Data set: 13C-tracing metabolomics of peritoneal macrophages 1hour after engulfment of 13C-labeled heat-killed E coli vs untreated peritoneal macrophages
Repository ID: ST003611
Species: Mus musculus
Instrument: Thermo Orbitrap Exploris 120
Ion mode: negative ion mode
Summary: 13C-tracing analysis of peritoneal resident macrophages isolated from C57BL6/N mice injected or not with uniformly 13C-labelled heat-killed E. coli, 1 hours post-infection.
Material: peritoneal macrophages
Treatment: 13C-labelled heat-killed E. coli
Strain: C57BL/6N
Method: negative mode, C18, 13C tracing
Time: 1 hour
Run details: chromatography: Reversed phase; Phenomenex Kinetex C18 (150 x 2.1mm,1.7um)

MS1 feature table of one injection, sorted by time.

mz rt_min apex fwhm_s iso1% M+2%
279.164 2.64 2.6e5 11 - -
83.170 2.64 2.6e5 2 - -
619.435 2.64 2.2e5 6 - -
98.618 2.65 8.7e5 2 - -
673.482 2.65 7.4e5 4 - -
88.004 2.65 7.1e5 24 - -
715.492 2.65 7.0e5 3 40 -
645.450 2.65 5.2e5 2 44 -
221.390 2.65 5.1e5 2 - -
763.571 2.65 4.9e5 2 - -
741.507 2.65 4.9e5 3 59 -
699.497 2.65 4.8e5 4 38 -
903.610 2.65 4.2e5 2 - -
901.603 2.65 4.1e5 2 - -
875.581 2.65 2.8e5 2 - -
251.096 2.65 2.7e5 3 - -
221.640 2.65 2.7e5 2 - -
309.153 2.65 2.6e5 6 - -
199.061 2.65 2.6e5 28 - -
874.461 2.65 2.2e5 2 - -
98.729 2.65 1.9e5 1 - -
160.038 2.65 1.9e5 24 - -
367.254 2.65 1.7e5 1 - -
443.260 2.65 1.6e5 4 - -
235.137 2.65 1.1e5 3 - -
180.034 2.65 9.6e5 25 - -
86.172 2.65 7.3e5 2 - -
193.385 2.65 4.8e5 2 - -
731.487 2.65 4.0e5 2 - -
733.503 2.65 3.4e5 4 48 -
79.957 2.65 3.2e5 4 - -
268.068 2.65 3.2e5 10 - -
255.088 2.65 3.2e5 11 - -
86.618 2.65 2.7e5 2 - -
789.587 2.65 2.6e5 2 - -
193.636 2.65 2.5e5 2 - -
876.583 2.65 2.5e5 2 - -
564.345 2.65 2.4e5 4 - -
671.466 2.65 2.3e5 5 - -
365.258 2.65 2.2e5 3 - -
185.075 2.65 2.2e5 3 - -
183.012 2.65 1.9e5 3 - -
294.183 2.65 1.7e5 3 - -
735.539 2.65 1.5e5 5 - -
785.534 2.65 1.4e5 3 - -
277.184 2.66 6.4e5 28 24 -
647.466 2.66 4.1e5 3 50 -
791.594 2.66 3.9e5 2 - -
199.007 2.66 2.8e5 14 - -
132.900 2.66 2.2e5 8 - -
761.559 2.66 2.1e5 8 - -
178.067 2.66 1.8e5 7 - -
789.508 2.66 4.9e5 5 - -
873.459 2.66 3.3e5 2 - -
314.168 2.66 2.3e5 7 - -
321.211 2.66 1.7e5 10 - -
695.466 2.66 1.5e5 5 - -
327.164 2.66 1.4e5 3 - -
86.283 2.66 1.3e5 1 - -
299.259 2.67 3.3e5 2 - -
417.211 2.67 2.7e5 21 - -
126.936 2.67 2.7e5 25 - -
238.092 2.67 2.6e5 21 - -
727.548 2.67 1.6e5 4 - -
305.216 2.67 1.2e5 4 - -
78.919 2.67 1.0e6 76 - -
758.534 2.67 6.0e5 9 - -
807.518 2.67 3.8e5 5 - -
811.532 2.67 2.7e5 15 - -
337.185 2.67 1.9e5 12 - -
295.137 2.67 1.8e5 4 - -
579.357 2.67 1.6e5 6 - -
261.985 2.67 1.5e5 9 - -
768.553 2.67 1.4e5 2 - -
869.555 2.67 1.2e5 2 - -
97.328 2.68 3.5e5 2 - -
241.249 2.68 2.7e5 2 - -
790.511 2.68 2.6e5 5 - -
845.555 2.68 1.6e5 2 - -
343.213 2.68 1.1e5 2 - -
339.209 2.68 7.0e5 2 21 72
777.625 2.68 3.3e5 1 - -
323.190 2.68 3.0e5 2 - -
221.082 2.68 2.4e5 10 - -
343.995 2.68 1.9e5 6 - -
65.014 2.68 1.5e5 3 - -
387.294 2.68 1.5e5 22 - -
285.098 2.68 1.4e5 2 - -
174.049 2.68 1.1e5 2 - -
97.579 2.68 1.0e5 6 - -
239.092 2.68 9.8e4 2 - -
912.569 2.69 7.5e5 3 38 -
405.304 2.69 2.0e5 6 - -
283.137 2.69 1.8e5 8 - -
467.374 2.69 1.5e5 2 - -
285.207 2.69 1.6e5 1 - -
804.576 2.69 1.3e5 3 - -
342.199 2.69 1.2e5 2 - -
782.499 2.69 1.6e5 1 - -
752.553 2.70 2.0e5 11 - -
341.270 2.70 1.2e5 2 - -
788.523 2.70 7.5e5 3 53 -
781.502 2.70 1.8e5 6 - -
194.049 2.70 1.7e5 9 - -
736.528 2.70 1.3e5 3 - -
612.386 2.70 1.3e5 2 - -
390.295 2.70 1.2e5 3 - -
159.066 2.71 1.1e6 4 - -
126.965 2.71 9.7e5 32 - -
659.544 2.71 7.8e5 2 34 -
805.570 2.71 3.5e5 2 - -
445.336 2.71 2.1e5 16 - -
791.563 2.71 2.0e5 20 - -
323.169 2.71 2.0e5 18 - -
391.289 2.71 1.8e5 2 - -
365.226 2.71 1.8e5 1 - -
189.040 2.71 1.5e5 2 - -
795.551 2.71 1.4e5 3 - -
699.516 2.71 1.1e5 2 - -
307.195 2.71 1.0e5 2 - -
769.592 2.71 3.9e5 2 - -
686.477 2.71 2.9e5 4 53 -
88.839 2.71 2.9e5 2 - -
362.282 2.71 2.4e5 5 - -
389.285 2.71 2.4e5 5 - -
79.957 2.71 2.3e5 6 - -
203.093 2.71 1.8e5 7 - -
137.892 2.71 1.8e5 2 - -
143.901 2.71 1.6e5 6 - -
822.536 2.71 1.5e5 2 - -
473.367 2.71 1.2e5 5 - -
299.114 2.71 1.2e5 1 - -
156.945 2.71 1.2e5 3 - -
112.987 2.71 1.1e5 3 - -
269.271 2.72 2.9e5 1 - -
95.728 2.72 1.9e5 2 - -
851.588 2.72 1.9e5 2 - -
217.108 2.72 1.7e5 25 - -
505.375 2.72 1.4e5 8 - -
294.183 2.72 1.3e5 2 - -
114.020 2.72 1.3e5 2 - -
673.500 2.72 1.2e5 5 - -
715.511 2.72 1.1e5 4 - -
152.002 2.72 1.1e5 2 - -
585.529 2.72 6.9e5 4 - -
724.528 2.72 2.4e5 9 - -
759.538 2.72 2.4e5 7 - -
746.561 2.72 1.7e5 17 - -
465.322 2.73 6.1e5 1 30 -
89.024 2.73 2.7e5 14 - -
687.579 2.73 2.0e5 4 - -
441.278 2.73 4.2e5 1 - -
369.301 2.73 2.2e5 4 - -
817.579 2.73 2.0e5 24 - -
446.242 2.73 1.8e5 7 - -
509.261 2.73 1.3e5 2 - -
297.244 2.73 5.4e5 3 - -
330.292 2.73 2.2e5 5 - -
126.905 2.73 1.7e5 3 - -
349.205 2.73 1.2e5 2 - -
821.566 2.73 9.5e4 3 - -
538.387 2.74 1.8e5 6 - -
173.118 2.74 1.3e5 6 - -
782.500 2.74 1.3e5 3 - -
727.610 2.74 1.2e5 2 - -
740.635 2.74 1.2e5 3 - -
343.268 2.74 1.1e5 2 - -
452.278 2.74 3.6e5 5 - -
528.273 2.74 1.6e5 9 - -
259.082 2.74 1.3e5 5 - -
113.989 2.74 1.2e5 6 - -
329.161 2.74 1.1e5 14 - -
473.349 2.75 4.2e5 4 - -
808.516 2.75 2.7e5 2 - -
471.342 2.75 2.4e5 4 - -
702.536 2.75 1.9e5 6 - -
727.548 2.75 1.7e5 14 - -
487.419 2.75 1.5e5 21 - -
391.289 2.75 1.5e5 9 - -
729.563 2.75 1.3e5 2 - -
730.540 2.75 1.3e5 3 - -
776.560 2.75 3.8e5 13 - -
501.398 2.75 2.1e5 17 - -
460.355 2.75 1.8e5 9 - -
389.340 2.75 1.6e5 9 - -
315.145 2.75 1.5e5 18 - -
339.194 2.75 1.3e5 2 - -
469.293 2.75 1.2e5 3 - -
393.313 2.75 1.2e5 6 - -
840.576 2.75 1.2e5 5 - -
457.317 2.75 1.1e5 1 - -
714.508 2.76 2.3e5 10 - -
614.563 2.76 2.0e5 14 - -
793.558 2.76 1.9e5 14 - -
169.087 2.76 1.7e5 21 - -
317.161 2.76 1.3e5 3 - -
793.580 2.76 1.2e5 8 - -
725.532 2.76 1.0e5 2 - -
215.129 2.76 9.9e4 4 - -
411.348 2.76 9.6e5 2 27 -
97.328 2.76 4.1e5 11 - -
489.362 2.76 1.8e5 16 - -
285.207 2.76 1.8e5 4 - -
619.435 2.76 1.6e5 2 - -
175.061 2.76 1.4e5 5 - -
486.274 2.76 1.3e5 2 - -
203.056 2.76 1.2e5 11 - -
738.628 2.76 1.2e5 7 - -
261.985 2.76 1.1e5 2 - -
242.176 2.76 1.1e5 1 - -
716.524 2.77 6.4e5 25 - -
459.351 2.77 4.4e5 24 - -
341.270 2.77 9.6e4 3 - -
365.247 2.77 4.6e5 2 - -
390.295 2.77 2.6e5 2 - -
313.239 2.77 2.2e5 3 - -
249.078 2.77 2.0e5 6 - -
367.244 2.77 1.9e5 1 - -
641.572 2.77 1.7e5 2 - -
872.694 2.77 1.7e5 20 - -
612.386 2.77 1.6e5 9 - -
115.004 2.77 1.5e5 6 - -
868.607 2.77 1.3e5 7 - -
65.014 2.77 1.1e5 5 - -
765.548 2.77 1.1e5 4 - -
275.114 2.77 9.9e4 6 - -
299.259 2.78 6.6e5 2 23 -
116.926 2.78 3.1e5 9 - -
777.564 2.78 2.1e5 8 - -
513.365 2.78 1.9e5 11 - -
847.626 2.78 1.4e5 4 - -
289.129 2.78 1.1e5 6 - -
776.581 2.78 1.0e5 8 - -
375.221 2.78 4.1e5 1 - -
753.625 2.78 2.7e5 1 - -
551.363 2.78 2.0e5 13 - -
377.299 2.78 2.3e5 21 - -
114.020 2.78 1.3e5 2 - -
375.302 2.78 1.0e5 2 - -
349.275 2.79 1.4e5 2 - -
611.329 2.79 1.3e5 4 - -
312.823 2.79 1.1e5 3 - -
183.103 2.79 1.0e5 2 - -
825.565 2.79 8.3e5 4 62 19
659.545 2.79 2.2e5 1 - -
257.140 2.79 1.9e5 24 - -
239.060 2.80 4.0e5 2 - -
451.325 2.80 1.8e5 23 - -
369.268 2.80 1.7e5 9 - -
239.093 2.80 1.5e5 3 - -
446.171 2.80 1.1e5 6 - -
306.201 2.80 1.1e5 4 - -
789.528 2.80 1.1e5 5 - -
135.945 2.80 9.5e4 2 - -
83.025 2.80 4.7e5 1 - -
301.129 2.80 1.7e5 8 - -
313.079 2.80 1.5e5 1 - -
389.274 2.80 1.4e5 6 - -
573.109 2.80 1.3e5 1 - -
174.049 2.80 1.2e5 3 - -
757.502 2.80 1.0e5 2 - -
307.195 2.81 1.8e5 15 - -
213.186 2.81 1.6e5 9 - -
223.028 2.81 1.5e5 1 - -
539.326 2.81 1.3e5 23 - -
95.952 2.81 9.8e4 4 - -
765.507 2.81 7.5e5 10 - -
538.377 2.81 2.2e5 3 - -
95.728 2.81 1.9e5 3 - -
845.611 2.81 1.9e5 22 - -
795.551 2.81 1.1e5 3 - -
868.608 2.81 1.1e5 2 - -
393.259 2.82 2.0e5 1 - -
127.076 2.82 1.3e5 9 - -
83.050 2.82 1.2e5 6 - -
160.070 2.82 1.1e5 5 - -
391.262 2.82 6.1e5 2 - -
389.335 2.82 2.3e5 6 - -
331.140 2.82 1.2e5 10 - -
213.113 2.82 1.2e5 4 - -
285.134 2.82 1.2e5 4 - -
343.268 2.82 9.9e4 2 - -
397.332 2.82 1.8e5 4 - -
752.553 2.82 1.7e5 11 - -
389.279 2.82 1.5e5 1 - -
731.487 2.82 1.5e5 5 - -
290.775 2.82 1.2e5 2 - -
339.194 2.82 1.1e5 4 - -
339.291 2.83 1.5e5 4 - -
135.042 2.83 1.1e5 2 - -
766.512 2.83 4.4e5 9 - -
783.519 2.83 3.7e5 10 50 -
594.375 2.83 3.3e5 23 - -
762.538 2.83 2.7e5 4 - -
455.374 2.83 1.4e5 4 - -
597.350 2.83 1.1e5 1 - -
331.177 2.83 1.1e5 4 - -
762.585 2.84 4.5e5 18 - -
115.004 2.84 1.3e5 2 - -
311.157 2.84 1.2e5 2 - -
152.002 2.84 1.1e5 2 - -
342.199 2.84 9.6e4 2 - -
740.635 2.84 9.5e4 2 - -
897.586 2.84 5.9e5 4 52 -
535.403 2.84 4.9e5 20 - -
79.957 2.84 2.8e5 2 - -
433.335 2.84 1.7e5 16 - -
337.185 2.84 1.4e5 8 - -
451.291 2.84 1.3e5 1 - -
736.529 2.84 1.1e5 7 - -
677.449 2.84 9.8e4 6 - -
283.119 2.84 9.7e4 3 - -
767.519 2.85 1.9e5 17 - -
328.184 2.85 1.5e5 23 - -
842.591 2.85 1.5e5 12 - -
478.294 2.85 1.4e5 6 - -
229.145 2.85 1.4e5 18 - -
355.286 2.85 1.3e5 4 - -
178.067 2.85 1.1e5 3 - -
751.548 2.85 6.9e5 24 - -
871.570 2.85 5.5e5 3 50 16
337.205 2.85 4.1e5 2 - -
787.553 2.85 3.6e5 3 - -
365.247 2.85 3.4e5 1 - -
229.108 2.85 2.3e5 15 - -
390.295 2.85 1.9e5 3 - -
271.228 2.85 1.9e5 18 - -
804.576 2.85 1.8e5 12 - -
547.422 2.85 1.8e5 18 - -
633.459 2.85 1.6e5 22 - -
792.528 2.85 1.6e5 7 - -
155.071 2.85 1.4e5 12 - -
579.357 2.85 1.3e5 6 - -
611.329 2.85 1.2e5 5 - -
481.302 2.85 1.1e5 5 - -
603.448 2.85 1.1e5 4 - -
187.134 2.85 1.1e5 4 - -
500.279 2.85 1.1e5 2 - -
215.129 2.85 1.0e5 2 - -
761.581 2.86 8.8e5 23 - -
715.610 2.86 2.7e5 3 - -
403.325 2.86 2.2e5 2 - -
99.045 2.86 2.0e5 19 - -
128.933 2.86 1.7e5 11 - -
269.103 2.86 1.2e5 11 - -
821.566 2.86 1.2e5 3 - -
265.153 2.86 9.7e4 3 - -
283.137 2.86 9.7e4 3 - -
733.503 2.86 2.2e5 11 - -
95.952 2.86 1.2e5 5 - -
505.375 2.86 1.2e5 4 - -
213.186 2.86 1.1e5 6 - -
585.361 2.86 1.1e5 5 - -
365.249 2.87 1.4e5 3 - -
699.516 2.87 1.2e5 8 - -
280.236 2.87 1.1e5 1 - -
635.544 2.87 5.7e5 2 49 -
243.160 2.87 1.7e5 19 - -
261.985 2.87 1.5e5 31 - -
269.249 2.87 3.3e5 3 - -
738.541 2.87 1.8e5 15 - -
487.346 2.87 1.8e5 11 - -
390.329 2.87 1.6e5 5 - -
83.050 2.87 1.4e5 4 - -
143.902 2.87 1.1e5 9 - -
797.534 2.88 3.9e5 3 37 -
826.568 2.88 2.6e5 3 - -
852.584 2.88 1.4e5 4 - -
367.216 2.88 1.3e5 3 - -
341.270 2.88 1.3e5 2 - -
782.498 2.88 1.2e5 5 - -
137.987 2.88 9.9e4 2 - -
764.524 2.88 9.7e5 7 - -
823.549 2.88 1.5e5 2 - -
259.082 2.88 1.4e5 11 - -
814.560 2.88 1.4e5 3 - -
327.254 2.89 3.3e5 3 - -
425.364 2.89 2.2e5 2 - -
79.957 2.89 2.0e5 2 - -
189.040 2.89 1.0e5 5 - -
405.304 2.89 1.1e5 5 - -
788.525 2.89 1.0e5 4 - -
765.527 2.90 3.8e5 6 - -
846.622 2.90 2.0e5 24 - -
268.236 2.90 1.5e5 6 - -
116.035 2.90 1.2e5 3 - -
235.137 2.90 9.9e4 3 - -
715.492 2.90 3.0e5 12 - -
415.306 2.90 2.5e5 2 - -
389.288 2.90 2.4e5 11 - -
851.581 2.90 2.3e5 5 - -
791.522 2.90 1.9e5 11 - -
391.262 2.90 1.7e5 1 - -
305.216 2.90 1.1e5 4 - -
285.098 2.90 1.1e5 5 - -
295.137 2.90 9.8e4 1 - -
389.296 2.91 9.7e5 7 - -
381.338 2.91 6.8e5 2 29 -
339.291 2.91 1.4e5 2 - -
299.114 2.91 1.3e5 2 - -
